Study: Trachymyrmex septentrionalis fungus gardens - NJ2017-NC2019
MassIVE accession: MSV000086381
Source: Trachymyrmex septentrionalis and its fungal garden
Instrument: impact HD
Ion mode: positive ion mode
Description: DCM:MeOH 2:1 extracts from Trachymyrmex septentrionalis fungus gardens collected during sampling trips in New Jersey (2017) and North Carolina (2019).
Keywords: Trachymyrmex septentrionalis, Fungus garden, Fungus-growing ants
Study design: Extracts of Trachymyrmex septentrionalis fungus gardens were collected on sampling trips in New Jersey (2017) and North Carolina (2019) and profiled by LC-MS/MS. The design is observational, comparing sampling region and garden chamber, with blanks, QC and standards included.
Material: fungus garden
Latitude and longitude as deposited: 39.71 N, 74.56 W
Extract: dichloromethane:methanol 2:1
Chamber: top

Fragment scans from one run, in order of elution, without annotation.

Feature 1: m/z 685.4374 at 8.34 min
685.437: 1.00

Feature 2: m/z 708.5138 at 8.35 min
551.327: 1.00
607.391: 0.98
495.263: 0.88
663.455: 0.63
608.394: 0.44
552.330: 0.36
664.457: 0.35
496.267: 0.31
439.198: 0.15
609.396: 0.08
665.461: 0.08
553.336: 0.07
440.202: 0.05
497.269: 0.04
383.134: 0.03

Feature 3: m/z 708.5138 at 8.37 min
551.327: 1.00
495.263: 0.94
607.391: 0.92
663.455: 0.61
608.395: 0.42
552.331: 0.35
664.458: 0.32
496.266: 0.32
439.200: 0.19
609.396: 0.08
553.333: 0.08
665.459: 0.07
497.270: 0.06
440.203: 0.03
383.134: 0.02

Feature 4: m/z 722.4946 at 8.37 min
685.438: 1.00
686.441: 0.30
551.327: 0.26
607.391: 0.24
495.263: 0.24
663.454: 0.15
552.331: 0.10
608.396: 0.10
664.458: 0.08
496.266: 0.08
439.199: 0.04
609.399: 0.02

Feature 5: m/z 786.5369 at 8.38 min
124.061: 1.00
607.391: 0.34
551.326: 0.31
663.454: 0.23
495.263: 0.22
664.456: 0.13
608.393: 0.13
552.329: 0.11
125.061: 0.10
496.266: 0.07
122.070: 0.05
123.067: 0.04
439.198: 0.03
609.400: 0.03
665.461: 0.03
553.334: 0.02

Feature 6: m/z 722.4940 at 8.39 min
685.437: 1.00
551.327: 0.31
686.441: 0.30
495.263: 0.30
607.391: 0.26
663.455: 0.17
552.331: 0.11
608.394: 0.11
496.266: 0.10
664.458: 0.09
439.198: 0.06
609.398: 0.03
553.334: 0.02

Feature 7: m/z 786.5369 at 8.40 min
124.061: 1.00
551.328: 0.31
607.391: 0.29
495.264: 0.24
663.456: 0.21
608.395: 0.14
552.330: 0.12
125.061: 0.09
664.459: 0.08
496.267: 0.08
122.071: 0.04
439.197: 0.04
123.066: 0.03
553.334: 0.02
609.398: 0.02

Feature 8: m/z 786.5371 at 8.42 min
124.061: 1.00
607.391: 0.36
551.328: 0.34
495.263: 0.28
663.454: 0.23
608.393: 0.14
552.328: 0.12
125.063: 0.11
664.458: 0.11
496.266: 0.11
439.200: 0.05
122.071: 0.05
123.067: 0.04
665.460: 0.03
609.396: 0.02
553.337: 0.02

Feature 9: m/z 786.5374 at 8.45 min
124.061: 1.00
607.390: 0.34
551.327: 0.32
495.263: 0.30
663.456: 0.24
608.396: 0.14
664.459: 0.13
552.329: 0.12
496.265: 0.10
125.063: 0.10
122.070: 0.05
123.066: 0.04
439.198: 0.04
665.461: 0.03
609.396: 0.03

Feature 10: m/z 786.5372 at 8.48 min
124.062: 1.00
551.328: 0.35
607.392: 0.31
495.263: 0.27
663.454: 0.21
608.396: 0.14
552.331: 0.13
125.062: 0.12
664.459: 0.11
496.267: 0.09
123.067: 0.05
122.070: 0.05
439.200: 0.04
609.397: 0.03
553.329: 0.03
665.462: 0.02
497.267: 0.02

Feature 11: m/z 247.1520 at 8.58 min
124.061: 1.00
148.065: 0.24
165.092: 0.13
107.033: 0.10
189.093: 0.03
193.061: 0.02
149.070: 0.02

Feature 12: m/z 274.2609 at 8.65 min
274.262: 1.00
106.059: 0.14
256.249: 0.12
254.235: 0.06
102.063: 0.05

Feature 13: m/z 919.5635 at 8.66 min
919.566: 1.00
591.259: 0.36
622.282: 0.23
901.552: 0.21
902.551: 0.19
578.283: 0.18
592.261: 0.17
579.290: 0.16
563.265: 0.15
677.297: 0.15
506.265: 0.14
623.276: 0.14
503.247: 0.09
593.283: 0.09
609.272: 0.08
604.263: 0.08
559.227: 0.08
477.259: 0.08
534.252: 0.08
916.211: 0.08
519.285: 0.07
491.239: 0.07
518.230: 0.07
916.735: 0.07
565.268: 0.07
536.233: 0.07
537.242: 0.06
531.228: 0.06

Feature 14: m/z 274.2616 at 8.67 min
274.261: 1.00
256.251: 0.28
254.231: 0.13
88.047: 0.12
86.029: 0.06
106.058: 0.06
255.237: 0.05
272.248: 0.05
230.119: 0.05

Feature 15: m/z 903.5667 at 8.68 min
903.569: 1.00
606.282: 0.52
520.243: 0.45
885.554: 0.22
886.567: 0.21
607.280: 0.18
521.240: 0.16
519.235: 0.14
635.281: 0.12
492.245: 0.11
548.274: 0.10
593.274: 0.09
575.267: 0.08
505.224: 0.08
887.565: 0.07
576.263: 0.07
901.683: 0.07
608.294: 0.07
703.346: 0.06
522.253: 0.06
460.225: 0.06
661.300: 0.06
594.285: 0.04
591.263: 0.04
636.294: 0.04
493.256: 0.04
547.272: 0.03
625.255: 0.03

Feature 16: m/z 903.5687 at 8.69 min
903.570: 1.00
520.244: 0.64
606.281: 0.46
607.289: 0.26
886.569: 0.22
885.558: 0.22
519.238: 0.17
887.566: 0.17
521.249: 0.17
575.265: 0.13
460.219: 0.13
492.249: 0.13
548.276: 0.10
576.266: 0.10
593.274: 0.08
547.269: 0.08
515.243: 0.08
635.283: 0.08
505.225: 0.08
594.275: 0.07
901.546: 0.06
493.259: 0.06
473.237: 0.05
704.359: 0.05
487.246: 0.05
608.293: 0.05
549.287: 0.05
533.250: 0.05

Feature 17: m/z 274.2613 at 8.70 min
274.261: 1.00
256.250: 0.16
254.235: 0.12
230.231: 0.09
106.058: 0.08
88.045: 0.07
272.242: 0.05

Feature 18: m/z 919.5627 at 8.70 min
919.564: 1.00
591.263: 0.52
592.267: 0.24
622.277: 0.22
901.556: 0.21
563.266: 0.19
677.301: 0.17
531.233: 0.16
902.552: 0.15
578.286: 0.14
506.253: 0.11
503.238: 0.09
535.266: 0.09
579.292: 0.09
507.269: 0.09
604.261: 0.08
917.556: 0.08
536.234: 0.08
477.261: 0.07
492.249: 0.07
518.226: 0.07
559.233: 0.06
505.258: 0.06
609.280: 0.06
623.280: 0.06
532.238: 0.06
916.209: 0.06
534.250: 0.05

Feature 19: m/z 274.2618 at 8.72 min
274.261: 1.00
256.251: 0.19
106.058: 0.12
254.234: 0.10
88.046: 0.08
174.050: 0.05

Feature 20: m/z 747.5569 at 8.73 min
433.303: 1.00
747.559: 0.64
617.416: 0.58
745.586: 0.36
434.303: 0.18
505.321: 0.16
618.417: 0.15
319.212: 0.09
744.579: 0.09
492.324: 0.08
451.351: 0.08
307.154: 0.08
619.434: 0.08
744.650: 0.07
207.083: 0.07
729.558: 0.07
745.494: 0.07
109.079: 0.06
491.371: 0.06
435.307: 0.06
744.517: 0.05
519.345: 0.05
467.379: 0.05
449.270: 0.05
605.415: 0.05
317.199: 0.05
533.414: 0.05
321.229: 0.05

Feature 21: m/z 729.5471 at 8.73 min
729.544: 1.00
685.438: 0.96
433.303: 0.59
727.531: 0.48
686.438: 0.45
431.286: 0.41
319.216: 0.33
321.231: 0.26
432.292: 0.11
434.305: 0.11
317.198: 0.10
687.443: 0.09
377.318: 0.09
322.236: 0.07
695.541: 0.07
320.214: 0.07
697.572: 0.06
435.320: 0.06
726.675: 0.05
698.558: 0.05
726.595: 0.05
378.318: 0.05
251.165: 0.04
449.300: 0.04
427.353: 0.04
233.095: 0.04

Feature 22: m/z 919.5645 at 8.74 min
919.563: 1.00
591.260: 0.61
677.296: 0.28
592.260: 0.26
578.290: 0.21
563.262: 0.18
902.563: 0.17
622.277: 0.14
579.291: 0.11
506.259: 0.10
531.233: 0.10
593.269: 0.10
564.272: 0.09
659.284: 0.09
503.236: 0.09
917.578: 0.08
535.234: 0.08
678.297: 0.07
901.551: 0.07
917.708: 0.07
518.215: 0.06
534.252: 0.06
610.289: 0.06
623.282: 0.06
660.298: 0.06
520.251: 0.05
545.246: 0.05
277.200: 0.05

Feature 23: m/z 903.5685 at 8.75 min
903.568: 1.00
606.283: 0.52
520.243: 0.44
886.566: 0.25
521.247: 0.22
885.558: 0.22
607.288: 0.20
575.267: 0.18
519.238: 0.17
492.249: 0.17
887.563: 0.14
661.302: 0.11
593.277: 0.11
635.290: 0.11
460.223: 0.09
548.272: 0.07
576.267: 0.07
515.241: 0.06
662.302: 0.06
505.223: 0.06
549.281: 0.05
547.267: 0.05
493.257: 0.05
825.525: 0.04
608.288: 0.04
703.350: 0.04
533.252: 0.04
516.244: 0.04

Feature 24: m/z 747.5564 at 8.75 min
433.305: 1.00
617.419: 0.64
747.560: 0.52
618.422: 0.34
434.307: 0.33
745.590: 0.32
505.326: 0.10
744.569: 0.10
451.352: 0.10
506.328: 0.09
524.311: 0.09
492.312: 0.08
467.369: 0.07
335.206: 0.06
435.310: 0.06
525.319: 0.06
449.299: 0.06
744.631: 0.06
319.217: 0.06
619.422: 0.05
207.081: 0.05
351.294: 0.05
491.361: 0.04
533.363: 0.04
745.401: 0.04

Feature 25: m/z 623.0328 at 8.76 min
623.030: 1.00
540.004: 0.90
477.985: 0.33
558.015: 0.32
393.966: 0.21
455.983: 0.17
475.991: 0.15
413.964: 0.13
415.964: 0.12
351.948: 0.10
331.946: 0.10
541.008: 0.10
289.934: 0.09
311.934: 0.07
311.286: 0.06
333.941: 0.05
457.984: 0.05
478.975: 0.05
349.954: 0.05
620.522: 0.05
621.434: 0.05
287.937: 0.05
274.922: 0.05
292.917: 0.04
391.968: 0.04
395.958: 0.04
416.943: 0.04
329.953: 0.04

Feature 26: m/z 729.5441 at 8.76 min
729.547: 1.00
727.530: 0.74
685.438: 0.68
319.214: 0.56
433.305: 0.51
431.288: 0.47
686.443: 0.46
321.232: 0.30
377.312: 0.15
687.451: 0.13
434.309: 0.11
697.557: 0.11
432.289: 0.09
696.553: 0.08
727.626: 0.08
320.219: 0.08
695.544: 0.08
726.582: 0.07
698.561: 0.05
251.166: 0.05
317.199: 0.04
669.619: 0.04
727.418: 0.04
378.317: 0.04
157.076: 0.04
133.074: 0.04

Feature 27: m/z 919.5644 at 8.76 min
919.563: 1.00
591.263: 0.97
677.299: 0.31
592.265: 0.26
678.309: 0.19
531.237: 0.14
901.552: 0.13
503.243: 0.13
593.271: 0.11
532.244: 0.09
578.292: 0.09
902.554: 0.09
519.239: 0.08
518.223: 0.08
536.252: 0.07
563.267: 0.07
559.237: 0.06
622.265: 0.06
660.268: 0.06
560.242: 0.05
537.240: 0.05
816.562: 0.05

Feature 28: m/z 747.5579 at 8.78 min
617.417: 1.00
433.303: 0.97
747.559: 0.76
745.586: 0.54
618.419: 0.46
434.307: 0.45
319.216: 0.14
524.320: 0.11
619.418: 0.11
207.081: 0.11
744.593: 0.10
744.656: 0.10
337.227: 0.09
491.370: 0.09
729.546: 0.09
744.524: 0.08
451.349: 0.07
492.325: 0.07
745.483: 0.06
157.081: 0.06
730.554: 0.06
505.325: 0.06
435.323: 0.05
645.450: 0.05
467.366: 0.05
620.440: 0.05
576.423: 0.05
307.159: 0.05

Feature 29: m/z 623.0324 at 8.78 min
623.031: 1.00
540.004: 0.80
477.987: 0.31
558.016: 0.25
455.985: 0.19
475.992: 0.16
393.965: 0.16
415.968: 0.14
351.953: 0.08
541.010: 0.08
331.943: 0.08
289.930: 0.07
413.976: 0.06
287.938: 0.06
621.455: 0.06
621.404: 0.06
621.527: 0.06
620.504: 0.05
333.940: 0.05
457.988: 0.05
311.940: 0.05
620.459: 0.04
416.951: 0.04
620.706: 0.04
332.935: 0.04
340.344: 0.04
353.946: 0.04
395.959: 0.04

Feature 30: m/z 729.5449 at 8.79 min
729.545: 1.00
727.529: 0.96
685.436: 0.88
686.440: 0.67
319.213: 0.40
431.286: 0.38
433.300: 0.37
321.232: 0.28
434.306: 0.20
378.318: 0.15
432.290: 0.14
320.220: 0.11
687.439: 0.11
322.232: 0.10
377.318: 0.08
435.315: 0.07
317.198: 0.07
696.536: 0.06
727.467: 0.06
318.204: 0.06
695.551: 0.06
697.552: 0.06
726.585: 0.06
157.081: 0.05
713.555: 0.05
727.308: 0.05
449.299: 0.05
688.443: 0.05
